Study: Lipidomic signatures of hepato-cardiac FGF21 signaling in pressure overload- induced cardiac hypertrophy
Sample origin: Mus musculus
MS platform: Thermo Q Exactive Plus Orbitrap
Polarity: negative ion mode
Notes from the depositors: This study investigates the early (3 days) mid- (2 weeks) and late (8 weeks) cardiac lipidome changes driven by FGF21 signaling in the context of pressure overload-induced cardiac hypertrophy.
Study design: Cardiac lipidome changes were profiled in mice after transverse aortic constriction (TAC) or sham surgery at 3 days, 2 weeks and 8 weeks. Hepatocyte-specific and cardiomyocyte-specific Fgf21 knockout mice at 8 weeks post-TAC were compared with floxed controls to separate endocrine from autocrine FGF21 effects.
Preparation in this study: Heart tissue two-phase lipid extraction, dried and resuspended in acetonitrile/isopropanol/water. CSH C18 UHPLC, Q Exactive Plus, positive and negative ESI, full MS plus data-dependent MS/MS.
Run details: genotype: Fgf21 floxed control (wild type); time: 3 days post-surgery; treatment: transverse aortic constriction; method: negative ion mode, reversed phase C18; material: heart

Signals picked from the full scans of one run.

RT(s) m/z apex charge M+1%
511 238.995 7.2e4 - -
511 298.866 6.8e4 - -
512 341.858 2.2e5 - -
512 343.853 9.5e4 - -
512 187.106 6.7e4 - -
512 511.021 5.8e4 - -
513 762.538 2.3e5 1 31
513 230.988 8.6e4 - -
513 672.498 7.7e4 - -
513 875.566 7.3e4 - -
513 224.995 6.6e4 - -
513 320.998 5.8e4 - -
513 850.593 8.9e4 1 47
513 182.986 7.7e4 - -
513 391.002 7.5e4 - -
513 923.475 6.5e4 - -
514 212.997 9.9e4 - -
514 356.999 7.6e4 - -
514 335.014 7.1e4 - -
515 842.592 1.4e5 1 57
515 643.041 7.0e4 - -
516 822.439 2.0e5 - -
516 340.860 1.4e5 - -
516 1029.527 1.2e5 - -
516 206.988 9.3e4 - -
516 194.988 7.9e4 - -
516 223.019 7.5e4 - -
516 495.028 7.0e4 - -
516 431.033 7.0e4 - -
516 220.984 6.8e4 - -
516 527.015 6.4e4 - -
516 697.050 5.9e4 - -
516 525.019 5.8e4 - -
516 799.549 2.7e5 - -
516 245.004 8.9e4 - -
516 994.574 7.4e4 - -
516 653.044 7.3e4 - -
516 657.056 6.5e4 - -
516 549.038 6.2e4 - -
516 623.034 6.0e4 - -
517 571.040 6.3e4 - -
517 709.032 6.1e4 - -
518 946.581 1.7e5 1 53
518 298.996 6.8e4 - -
518 471.009 5.9e4 - -
518 269.005 5.8e4 - -
518 1028.524 2.7e5 - -
518 800.547 1.6e5 - -
518 823.441 1.4e5 - -
518 204.939 1.2e5 - -
518 160.891 1.2e5 - -
518 266.990 6.9e4 - -
518 617.025 6.3e4 - -
518 591.028 6.3e4 - -
519 993.574 1.9e5 - -
519 869.568 1.4e5 - -
519 895.582 1.3e5 1 62
519 864.613 1.3e5 1 64
519 159.893 9.7e4 - -
519 491.034 7.5e4 - -
519 597.056 7.0e4 - -
519 204.988 6.8e4 - -
519 599.035 6.8e4 - -
519 449.007 6.5e4 - -
520 1026.523 2.5e5 - -
520 529.031 1.1e5 - -
520 230.988 8.9e4 - -
520 531.027 7.5e4 - -
520 661.068 6.1e4 - -
520 513.036 6.1e4 - -
520 173.925 2.3e5 - -
520 162.892 1.9e5 - -
520 156.893 1.2e5 - -
520 305.023 1.1e5 - -
520 227.973 8.8e4 - -
520 541.050 8.4e4 - -
520 307.002 8.1e4 - -
520 639.066 7.5e4 - -
520 485.025 7.2e4 - -
520 655.041 6.5e4 - -
520 671.035 6.0e4 - -
520 641.061 5.9e4 - -
520 615.009 5.9e4 - -
521 561.037 1.2e5 - -
521 411.010 9.4e4 - -
521 312.992 8.2e4 - -
521 200.939 7.5e4 - -
521 567.028 6.8e4 - -
521 231.087 6.4e4 - -
521 203.940 6.4e4 - -
521 505.012 6.1e4 - -
521 659.035 6.0e4 - -
521 932.543 2.2e5 1 47
521 778.606 1.0e5 - -
521 161.893 1.0e5 - -
521 201.940 1.0e5 - -
521 206.942 9.3e4 - -
521 509.024 8.8e4 - -
521 255.006 7.7e4 - -
521 547.058 7.6e4 - -
521 471.027 6.7e4 - -
522 339.008 1.1e5 - -
522 877.741 8.8e4 - -
522 217.009 7.3e4 - -
522 255.026 6.9e4 - -
523 913.581 1.0e5 - -
523 198.941 1.0e5 - -
523 870.561 9.9e4 - -
523 190.887 8.0e4 - -
523 707.054 6.9e4 - -
523 715.564 6.2e4 - -
523 413.042 5.8e4 - -
523 819.558 2.2e5 - -
523 665.044 7.7e4 - -
523 575.053 7.5e4 - -
523 245.004 6.7e4 - -
525 992.569 2.7e5 - -
525 401.043 8.2e4 - -
525 367.021 7.8e4 - -
525 158.892 7.4e4 - -
525 331.003 6.4e4 - -
526 335.014 7.5e4 - -
526 541.031 7.4e4 - -
526 493.050 6.3e4 - -
526 481.013 5.9e4 - -
526 509.043 5.9e4 - -
527 423.008 9.0e4 - -
527 607.022 7.3e4 - -
527 230.988 8.9e4 - -
527 363.009 8.6e4 - -
527 728.525 8.3e4 - -
527 257.005 7.7e4 - -
527 449.006 6.0e4 - -
528 887.565 1.2e5 - -
528 276.992 1.0e5 - -
528 171.019 8.4e4 - -
528 747.048 6.7e4 - -
528 587.015 6.1e4 - -
529 718.539 1.7e5 - -
529 511.040 1.0e5 - -
529 300.992 9.2e4 - -
529 862.598 7.2e4 - -
529 862.562 7.1e4 - -
529 429.037 7.1e4 - -
529 629.025 6.7e4 - -
529 393.020 6.0e4 - -
529 232.984 5.9e4 - -
529 896.460 1.9e5 - -
529 837.585 1.5e5 - -
529 718.524 1.1e5 - -
529 321.018 9.9e4 - -
529 212.997 9.8e4 - -
529 353.005 8.3e4 - -
529 527.015 6.3e4 - -
529 313.012 6.1e4 - -
529 605.044 6.1e4 - -
530 551.033 9.2e4 - -
530 581.044 6.6e4 - -
531 333.019 1.0e5 - -
531 351.046 6.0e4 - -
531 627.046 6.0e4 - -
531 233.004 1.4e5 - -
531 1482.091 1.0e5 1 78
531 719.543 7.4e4 - -
531 513.036 7.2e4 - -
531 603.047 5.9e4 - -
532 788.525 6.0e4 - -
533 273.017 1.2e5 - -
533 218.988 1.2e5 - -
533 387.027 1.1e5 - -
533 569.024 7.7e4 - -
533 297.163 7.1e4 - -
533 768.532 6.4e4 - -
533 892.539 1.2e5 - -
533 180.988 1.0e5 - -
533 230.988 1.0e5 - -
533 497.024 8.3e4 - -
533 277.011 7.9e4 - -
533 461.043 7.3e4 - -
533 215.013 7.3e4 - -
533 595.040 7.1e4 - -
533 415.002 6.1e4 - -
534 291.007 1.5e5 - -
534 928.493 1.1e5 - -
534 235.000 9.8e4 - -
534 245.004 8.8e4 - -
534 483.045 7.3e4 - -
534 381.019 6.9e4 - -
534 555.046 6.9e4 - -
534 846.548 6.6e4 - -
534 623.034 6.6e4 - -
534 435.028 6.1e4 - -
534 836.581 2.7e5 - -
534 718.541 1.5e5 - -
534 926.493 1.5e5 - -
534 850.598 1.3e5 - -
534 365.025 8.9e4 - -
534 565.049 8.3e4 - -
534 515.052 7.9e4 - -
534 248.999 7.1e4 - -
534 523.040 6.1e4 - -
534 348.993 6.0e4 - -
534 447.008 5.9e4 - -
535 815.601 1.4e5 - -
535 185.002 8.8e4 - -
535 593.043 7.6e4 - -
535 675.047 6.9e4 - -
535 190.993 6.3e4 - -
535 234.983 6.1e4 - -
535 253.010 6.0e4 - -
536 927.491 2.1e5 - -
536 212.997 8.3e4 - -
536 223.019 7.6e4 - -
536 813.585 6.7e4 - -
536 287.013 6.5e4 - -
536 261.016 5.9e4 - -
536 893.541 7.5e4 - -
536 661.031 7.3e4 - -
536 399.010 7.1e4 - -
536 407.015 6.6e4 - -
537 341.858 2.2e5 - -
537 245.004 8.7e4 - -
537 399.027 7.4e4 - -
537 238.994 7.2e4 - -
537 240.991 6.5e4 - -
537 477.018 6.3e4 - -
537 539.035 6.1e4 - -
538 342.856 2.6e5 - -
538 814.598 2.5e5 - -
538 323.014 1.5e5 - -
538 218.988 1.4e5 - -
538 851.601 8.7e4 - -
538 206.972 8.4e4 - -
538 803.565 6.9e4 - -
538 202.993 1.3e5 - -
538 195.006 6.9e4 - -
538 597.055 6.2e4 - -
538 629.062 6.1e4 - -
539 537.018 7.8e4 - -
539 216.992 6.8e4 - -
539 573.037 6.2e4 - -
539 563.053 5.8e4 - -
539 259.001 1.6e5 - -
539 340.860 1.5e5 - -
539 189.007 7.4e4 - -
539 239.014 6.6e4 - -
539 358.996 6.3e4 - -
539 231.005 6.1e4 - -
539 274.996 5.9e4 - -
540 351.009 1.3e5 - -
540 212.997 1.0e5 - -
540 447.028 9.4e4 - -
540 343.853 7.9e4 - -
540 180.991 7.7e4 - -
540 874.471 7.2e4 - -
540 599.035 6.3e4 - -
540 493.013 6.1e4 - -
541 405.017 1.4e5 - -
541 356.999 1.0e5 - -
541 501.036 8.7e4 - -
541 245.004 7.4e4 - -
541 421.012 7.2e4 - -
541 535.022 6.7e4 - -
541 303.007 6.4e4 - -
541 187.977 1.5e5 - -
541 209.004 1.3e5 - -
541 459.028 6.8e4 - -
541 607.059 6.3e4 - -
541 603.028 5.9e4 - -
541 182.986 5.9e4 - -
541 693.038 5.9e4 - -
542 923.474 1.4e5 1 63
542 230.988 9.2e4 - -
542 336.993 7.0e4 - -
542 320.998 6.0e4 - -
543 192.928 1.7e5 - -
543 469.030 1.0e5 - -
543 397.011 7.0e4 - -
543 637.050 6.4e4 - -
543 539.035 6.2e4 - -
544 245.004 7.3e4 - -
544 296.997 7.0e4 - -
544 481.030 6.8e4 - -
544 241.010 1.4e5 - -
544 308.998 1.2e5 - -
544 186.998 1.0e5 - -
544 192.988 8.5e4 - -
544 615.046 8.4e4 - -
544 397.031 7.8e4 - -
544 395.015 7.7e4 - -
545 873.568 1.0e5 - -
545 533.042 7.7e4 - -
545 867.596 6.7e4 - -
545 655.041 6.4e4 - -
545 465.055 6.1e4 - -
545 168.990 6.0e4 - -
545 197.002 8.4e4 - -
545 451.003 7.1e4 - -
545 219.004 7.0e4 - -
545 679.059 6.2e4 - -
545 315.028 5.9e4 - -
546 355.020 1.5e5 - -
546 549.038 5.8e4 - -
547 798.440 1.8e5 1 53
547 401.006 9.9e4 - -
547 866.592 9.4e4 - -
547 467.014 8.1e4 - -
547 661.031 6.5e4 - -
547 491.034 6.4e4 - -
547 609.056 5.8e4 - -
548 1458.091 1.7e5 1 72
548 872.565 1.7e5 - -
548 846.444 1.1e5 - -
548 369.036 9.9e4 - -
548 271.001 6.9e4 - -
548 365.005 6.8e4 - -
548 171.006 6.3e4 - -
548 373.011 1.2e5 - -
548 216.992 7.8e4 - -
548 730.531 7.4e4 - -
548 389.006 6.4e4 - -
548 641.025 5.8e4 - -
549 205.009 8.2e4 - -
549 319.003 8.2e4 - -
549 385.012 6.9e4 - -
549 377.025 6.5e4 - -
549 934.535 6.1e4 - -
549 343.003 5.8e4 - -
550 827.629 1.1e5 - -
550 842.593 9.4e4 - -
550 419.033 9.3e4 - -
550 194.923 8.9e4 - -
550 154.991 8.1e4 - -
550 279.006 7.6e4 - -
550 821.567 7.2e4 - -
550 834.567 6.4e4 - -
550 269.005 6.2e4 - -
550 587.015 5.9e4 - -
550 467.034 5.9e4 - -
550 369.000 9.1e4 - -
550 207.004 8.0e4 - -
550 173.002 6.5e4 - -
551 729.528 2.9e5 - -
551 289.012 7.3e4 - -
551 264.991 7.2e4 - -
551 236.995 7.1e4 - -
551 477.018 5.8e4 - -
552 515.015 7.7e4 - -
552 363.009 7.4e4 - -
552 575.053 7.0e4 - -
552 824.582 6.7e4 - -
552 449.006 6.6e4 - -
552 182.986 6.3e4 - -
552 952.508 2.5e5 - -
552 818.571 1.7e5 - -
552 451.039 9.7e4 - -
552 176.997 9.4e4 - -
552 187.106 7.3e4 - -
553 226.994 1.3e5 - -
553 379.041 6.1e4 - -
553 920.560 6.1e4 - -
554 909.459 2.2e5 1 56
554 200.118 1.0e5 - -
554 839.564 8.5e4 - -
554 244.985 6.4e4 - -
554 485.005 5.8e4 - -
554 650.498 1.7e5 1 42
554 819.575 1.1e5 - -
554 221.004 7.4e4 - -
554 367.021 6.7e4 - -
554 375.009 6.4e4 - -
554 431.033 5.9e4 - -
555 850.561 1.8e5 - -
555 599.501 1.7e5 1 36
555 572.482 8.1e4 - -
555 287.013 6.8e4 - -
555 351.045 6.2e4 - -
555 341.004 1.2e5 - -
555 337.030 1.1e5 - -
555 222.884 9.6e4 - -
555 433.048 7.7e4 - -
555 284.997 7.1e4 - -
555 224.996 6.9e4 - -
555 344.998 6.8e4 - -
555 411.010 6.5e4 - -
555 471.009 5.9e4 - -
555 481.013 5.8e4 - -
556 427.021 6.5e4 - -
556 597.018 6.5e4 - -
556 313.012 6.2e4 - -
557 230.988 7.7e4 - -
557 164.996 7.6e4 - -
557 485.025 6.9e4 - -
557 281.006 6.6e4 - -
557 461.007 6.3e4 - -
557 224.998 5.8e4 - -
557 437.023 1.1e5 - -
557 301.012 8.2e4 - -
557 505.012 7.7e4 - -
557 403.022 7.4e4 - -
